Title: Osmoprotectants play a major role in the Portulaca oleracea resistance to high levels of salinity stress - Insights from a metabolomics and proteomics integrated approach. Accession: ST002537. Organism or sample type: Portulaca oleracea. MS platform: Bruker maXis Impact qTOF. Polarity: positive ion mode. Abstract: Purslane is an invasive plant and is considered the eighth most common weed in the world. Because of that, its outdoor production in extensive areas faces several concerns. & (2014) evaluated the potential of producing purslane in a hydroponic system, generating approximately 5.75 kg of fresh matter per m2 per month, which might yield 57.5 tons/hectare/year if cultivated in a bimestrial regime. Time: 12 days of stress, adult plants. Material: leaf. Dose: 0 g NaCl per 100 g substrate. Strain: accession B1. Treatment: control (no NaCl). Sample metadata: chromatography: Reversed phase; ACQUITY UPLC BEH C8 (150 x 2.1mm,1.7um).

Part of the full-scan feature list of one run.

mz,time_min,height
548.405,16.04,4.3e3
410.388,16.04,1.8e3
787.582,16.05,4.5e4
750.630,16.05,4.1e3
808.741,16.05,2.2e3
766.653,16.06,1.4e5
852.717,16.07,1.8e3
749.625,16.07,3.6e3
782.647,16.07,3.1e3
846.758,16.08,1.1e4
868.690,16.08,3.1e3
803.576,16.08,2.0e3
751.634,16.10,1.9e3
867.687,16.11,5.0e3
851.713,16.11,2.9e3
880.723,16.14,3.6e3
872.774,16.15,2.8e4
877.729,16.17,7.0e3
893.702,16.17,1.4e4
875.783,16.17,1.8e3
879.735,16.19,2.0e3
895.707,16.21,3.5e3
874.780,16.22,6.5e3
878.732,16.22,4.7e3
306.143,16.28,2.4e3
672.631,16.28,2.1e3
696.668,16.29,1.8e3
717.597,16.30,2.3e3
1022.885,16.31,1.7e3
834.756,16.32,1.9e3
921.723,16.42,2.6e3
919.718,16.42,7.7e3
1021.881,16.43,3.2e3
323.150,16.45,4.7e3
703.582,16.45,2.3e3
920.721,16.47,5.0e3
796.742,16.47,2.0e3
903.744,16.48,4.3e3
898.789,16.49,1.5e4
383.369,16.52,3.3e3
682.653,16.52,1.9e3
1020.878,16.53,4.3e3
687.608,16.56,1.8e3
822.757,16.56,3.0e3
958.884,16.61,1.9e3
435.276,16.63,3.9e3
994.864,16.70,2.3e3
985.903,16.71,2.0e3
848.774,16.81,9.3e3
869.703,16.81,4.7e3
853.729,16.81,2.8e3
1005.830,16.81,1.8e3
984.900,16.83,2.5e3
945.733,16.86,2.1e3
924.806,16.86,4.4e3
945.738,16.87,2.5e3
810.758,16.88,2.3e3
895.719,16.91,7.8e3
874.790,16.92,1.5e4
879.745,16.92,4.5e3
897.723,16.92,2.1e3
896.723,16.95,4.8e3
763.718,16.98,2.0e3
686.648,17.00,2.5e3
762.715,17.00,2.4e3
836.773,17.06,2.2e3
875.793,17.16,7.9e3
905.760,17.21,5.1e3
901.809,17.22,1.1e4
862.789,17.24,1.7e3
719.602,17.25,2.2e3
902.813,17.27,4.6e3
900.805,17.28,1.7e4
922.738,17.28,5.6e3
696.668,17.29,7.3e3
906.764,17.29,3.5e3
921.735,17.31,7.4e3
700.699,17.31,2.0e3
934.883,17.31,2.0e3
397.385,17.31,1.5e4
717.598,17.34,8.1e3
701.624,17.36,6.4e3
398.388,17.36,5.4e3
702.627,17.40,3.6e3
371.317,17.46,5.6e3
825.777,17.46,2.2e3
345.133,17.46,1.7e3
372.321,17.52,2.0e3
931.776,17.55,1.8e3
824.773,17.56,4.3e3
926.821,17.58,5.2e3
947.750,17.59,2.5e3
856.747,17.60,1.8e3
845.702,17.63,1.9e3
850.789,17.64,9.2e3
871.718,17.65,4.3e3
855.744,17.65,2.9e3
457.260,17.66,2.6e3
1022.895,17.74,2.1e3
882.764,17.75,2.2e3
877.809,17.76,7.0e3
897.735,17.76,5.5e3
876.805,17.78,1.0e4
878.812,17.78,2.9e3
810.794,17.79,2.4e3
899.739,17.80,1.9e3
811.796,17.81,2.1e3
711.550,17.82,1.8e3
409.385,17.84,2.8e3
824.825,17.88,2.0e3
881.760,17.90,3.1e3
902.821,17.95,1.0e4
907.776,17.98,3.1e3
923.751,18.00,5.7e3
845.753,18.00,1.9e3
790.746,18.11,2.3e3
964.816,18.18,3.0e3
704.637,18.22,1.7e3
725.567,18.25,3.6e3
531.854,18.28,2.3e3
471.797,18.32,4.0e3
489.808,18.32,3.7e3
453.787,18.32,1.9e3
489.808,18.45,2.7e3
306.854,18.63,2.1e3
489.808,18.78,2.6e3
